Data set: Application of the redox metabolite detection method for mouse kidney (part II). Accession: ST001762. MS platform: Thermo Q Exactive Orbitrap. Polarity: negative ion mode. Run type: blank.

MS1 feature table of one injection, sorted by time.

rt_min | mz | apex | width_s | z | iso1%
15.83 | 282.911 | 3.0e4 | 4 | - | -
15.83 | 159.066 | 3.0e4 | 7 | - | -
15.83 | 223.134 | 2.8e4 | 5 | - | -
15.83 | 291.894 | 2.8e4 | 6 | - | -
15.83 | 300.904 | 2.6e4 | 7 | - | -
15.83 | 186.115 | 2.5e4 | 6 | - | -
15.83 | 470.804 | 2.4e4 | 12 | - | -
15.83 | 238.128 | 2.4e4 | 21 | - | -
15.86 | 145.123 | 5.6e4 | 13 | - | -
15.86 | 150.002 | 4.7e4 | 6 | - | -
15.86 | 213.143 | 3.5e4 | 9 | - | -
15.86 | 96.009 | 3.2e4 | 6 | - | -
15.86 | 221.182 | 3.2e4 | 19 | - | -
15.86 | 232.937 | 2.9e4 | 9 | - | -
15.86 | 240.887 | 2.7e4 | 9 | - | -
15.86 | 420.855 | 2.7e4 | 3 | - | -
15.88 | 370.844 | 3.3e4 | 3 | - | -
15.88 | 114.020 | 3.0e4 | 13 | - | -
15.88 | 312.902 | 2.7e4 | 7 | - | -
15.91 | 282.911 | 3.9e4 | 5 | - | -
15.91 | 162.894 | 3.2e4 | 18 | - | -
15.91 | 173.082 | 2.6e4 | 13 | - | -
15.91 | 273.890 | 2.5e4 | 10 | - | -
15.91 | 488.812 | 2.5e4 | 4 | - | -
15.93 | 111.045 | 3.1e4 | 6 | - | -
15.93 | 319.900 | 2.9e4 | 4 | - | -
15.93 | 221.155 | 2.5e4 | 4 | - | -
15.93 | 187.098 | 2.4e4 | 6 | - | -
15.93 | 372.877 | 2.4e4 | 3 | - | -
15.96 | 137.024 | 3.6e4 | 9 | - | -
15.96 | 115.004 | 3.1e4 | 18 | - | -
15.96 | 227.072 | 3.1e4 | 7 | - | -
15.96 | 292.891 | 3.0e4 | 4 | - | -
15.96 | 275.881 | 2.8e4 | 4 | - | -
15.96 | 316.882 | 2.8e4 | 4 | - | -
15.96 | 265.164 | 2.6e4 | 9 | - | -
15.98 | 147.030 | 3.6e4 | 6 | - | -
15.98 | 115.921 | 2.6e4 | 6 | - | -
15.98 | 291.894 | 2.6e4 | 6 | - | -
15.98 | 127.040 | 2.6e4 | 6 | - | -
